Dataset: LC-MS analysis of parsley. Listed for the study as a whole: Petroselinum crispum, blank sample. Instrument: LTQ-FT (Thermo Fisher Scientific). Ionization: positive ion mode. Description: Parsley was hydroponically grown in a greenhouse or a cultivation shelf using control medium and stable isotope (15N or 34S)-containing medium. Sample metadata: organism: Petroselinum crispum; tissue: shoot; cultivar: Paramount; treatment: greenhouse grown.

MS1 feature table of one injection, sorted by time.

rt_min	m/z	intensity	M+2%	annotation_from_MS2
40.69	522.2186	3.1e5	-
40.69	521.2026	2.3e5	-
40.79	482.2594	8.8e5	-
40.79	440.2541	4.5e5	-
40.85	389.2169	1.5e6	3
40.85	783.1608	1.5e6	11
40.85	328.1964	6.7e5	-
40.92	363.1647	7.4e5	-
40.92	380.1912	3.5e5	-
40.98	652.3748	1.4e6	7
40.98	432.1862	4.0e5	-
41.05	418.2464	4.4e6	5
41.05	365.1988	8.2e5	5
41.05	446.2779	6.4e5	6
41.05	383.2091	3.6e5	-
41.05	439.1759	2.7e5	-
41.12	490.2854	1.4e6	4
41.20	813.1713	7.3e5	-
41.20	465.2331	2.8e5	-
41.27	458.2594	6.6e5	-
41.27	756.4038	2.3e5	-
41.34	413.1077	5.5e5	-
41.34	430.1340	5.5e5	-
41.40	520.3326	1.9e6	-
41.40	440.2541	6.5e5	-
41.40	503.3063	3.1e5	-
41.46	517.2281	2.6e5	-
41.46	340.1025	2.2e5	-
41.52	358.2433	3.3e6	2
41.52	341.2168	8.1e5	-
41.58	434.2018	1.1e6	-
41.58	386.2745	2.3e5	-
41.64	465.2330	2.4e5	-
41.69	432.2255	1.5e6	-
41.69	480.2437	1.2e6	-
41.69	460.2560	2.8e5	-
41.79	476.3064	1.0e6	5
41.79	458.2229	2.7e5	-
41.86	696.4013	9.2e5	9
41.98	373.1127	3.2e5	-
41.98	681.1661	2.8e5	-
42.05	462.2724	5.4e6	7
42.05	611.1606	9.7e5	8	C27H31O16+
42.05	409.2252	6.9e5	-
42.05	490.3043	4.8e5	-
42.05	483.2020	2.8e5	14
42.12	534.3121	7.8e5	-
42.25	482.2593	7.7e5	-
42.31	564.3585	1.1e6	-
42.31	350.2170	2.5e5	-
42.44	372.2225	2.3e6	3
42.44	478.2283	3.8e5	-
42.44	355.1962	3.8e5	-
42.44	711.1768	2.7e5	-
42.50	599.1967	2.5e6	7
42.55	436.2176	7.2e5	-
42.55	502.2851	3.3e5	-
42.55	401.1803	3.2e5	-
42.55	608.2184	2.6e5	-
42.55	327.1072	2.4e5	-
42.55	762.3171	2.3e5	-
42.60	344.1334	3.1e6	3
42.60	670.2318	4.5e5	-
42.60	740.4262	3.1e5	-
42.67	476.2519	3.4e6	6
42.67	504.2814	3.5e5	-
42.67	473.2006	2.9e5	-
42.73	609.1451	8.0e5	8
42.73	441.2147	4.7e5	-
42.73	456.1859	2.4e5	-
42.80	402.2694	3.6e6	3
42.80	385.2430	8.1e5	-
42.80	520.3330	6.7e5	-
42.80	829.2194	3.3e5	-
42.87	522.2913	3.1e5	-
42.94	506.2990	4.6e6	7
42.94	430.1342	6.3e5	-
42.94	453.2516	6.1e5	-
42.94	534.3306	2.8e5	-
42.94	471.2616	2.3e5	-
43.01	578.3383	4.7e5	-
43.08	690.2391	6.9e5	10
43.08	484.2752	5.7e5	-
43.08	456.1799	2.2e5	-
43.14	549.2543	1.6e6	7
43.14	608.3850	6.6e5	-
43.14	727.2085	3.5e5	9
43.25	480.2438	4.1e5	-
43.25	581.1500	2.3e5	-
43.32	611.1608	3.6e5	-
43.41	503.1908	2.5e6	6
43.41	608.2187	8.9e5	22
43.41	538.2282	6.0e5	-
43.41	369.1178	2.8e5	-
43.41	429.1388	2.4e5	-
43.49	734.2291	2.9e5	-
43.57	520.2783	2.6e6	12
43.57	485.2411	4.3e5	-
43.57	344.2099	4.2e5	-
43.65	416.2487	4.7e6	4
43.65	399.2223	7.8e5	-
43.65	564.3586	7.1e5	-
43.65	437.1780	2.9e5	-
43.65	841.3509	2.7e5	-
43.72	550.3251	4.1e6	8
43.72	488.1763	9.3e5	4
43.72	471.1498	8.0e5	-
43.72	467.2847	3.8e5	-
43.72	307.1022	2.6e5	-
43.78	497.2776	6.0e5	-
43.78	622.3641	2.3e5	-
43.83	652.4111	2.5e5	-
43.91	446.2957	5.5e6	4
43.91	429.2691	1.0e6	-
43.91	697.1974	7.8e5	-
43.91	467.2243	2.8e5	-
44.10	503.2486	1.4e6	6
44.10	371.2063	6.7e5	3
44.20	499.1807	4.0e5	-
44.20	434.2015	3.4e5	-
44.20	516.2073	3.0e5	-
44.20	503.1896	2.3e5	-
44.26	374.1443	3.9e5	-
44.34	467.2847	8.9e5	-
44.42	564.3046	1.6e6	8
44.42	581.1500	7.7e5	-
44.42	608.3849	5.9e5	-
44.42	345.0827	3.3e5	-
44.49	594.3512	3.7e6	10
44.49	404.1912	6.6e5	-
44.49	541.3040	3.4e5	-
44.68	388.2358	2.0e6	-
44.68	353.1989	3.5e5	-
44.74	460.2751	4.0e6	4
44.74	443.2482	6.4e5	-
44.74	481.2042	2.8e5	-
44.80	694.2188	6.3e5	-
44.80	436.2175	4.4e5	-
44.88	490.3218	5.7e6	5
44.88	473.2954	1.0e6	4
44.88	787.2076	9.4e5	12
44.88	817.2195	3.8e5	-
44.88	680.1650	3.4e5	11
44.88	511.2517	2.4e5	-
45.01	505.2640	4.4e6	6
45.01	373.2219	1.2e6	-
45.06	813.2089	5.8e5	-
45.13	638.3777	2.3e6	11
45.13	608.3311	1.4e6	8
45.13	652.4116	3.7e5	-
45.13	585.3309	2.2e5	-
45.28	433.1127	8.7e5	-
45.28	781.2472	3.7e5	-
45.28	847.2291	3.6e5	11
45.28	414.2333	3.0e5	-
45.33	695.1456	1.3e6	-
45.33	817.2188	8.5e5	13
45.33	567.1702	3.0e5	-
45.47	467.2848	3.3e5	-
45.53	433.1704	1.0e6	-
45.53	450.1968	6.9e5	-
45.59	430.1343	1.6e6	5
45.59	697.1603	1.3e6	10
45.59	845.2703	5.0e5	-
45.59	842.2352	3.9e5	-
45.59	635.2557	3.8e5	-
45.59	497.1139	3.3e5	-
45.59	681.2241	2.8e5	-
45.59	903.3138	2.4e5	-
45.65	432.2621	4.3e6	5
45.65	667.1504	9.5e5	9
45.65	413.1079	8.8e5	4
45.65	397.2251	8.0e5	-
45.65	883.2494	6.7e5	-
45.65	900.2780	6.7e5	14
45.65	719.2026	5.8e5	-
45.65	825.2077	5.2e5	12
45.65	555.1561	4.2e5	-
45.65	460.2943	2.8e5	-
45.65	415.2358	2.7e5	-
45.70	471.1498	4.6e6	5
45.70	488.1765	4.3e6	5
45.70	534.3484	4.0e6	5
45.70	307.1022	2.9e6	2
45.70	504.3016	1.6e6	5
45.70	941.2928	9.8e5	15
45.70	777.2453	8.3e5	-
45.70	517.3219	8.1e5	-
45.70	958.3189	7.9e5	-
45.70	613.1984	6.7e5	-
45.70	682.4047	6.5e5	-
45.70	325.1129	5.3e5	-
45.70	348.1287	5.1e5	-
45.70	289.0916	3.8e5	-
45.70	487.2746	3.2e5	-
45.70	271.0810	2.6e5	-
45.76	652.3572	1.1e6	12
45.82	1035.2981	8.4e5	-
45.92	565.1547	2.8e7	7
46.09	1129.3044	3.4e6	21
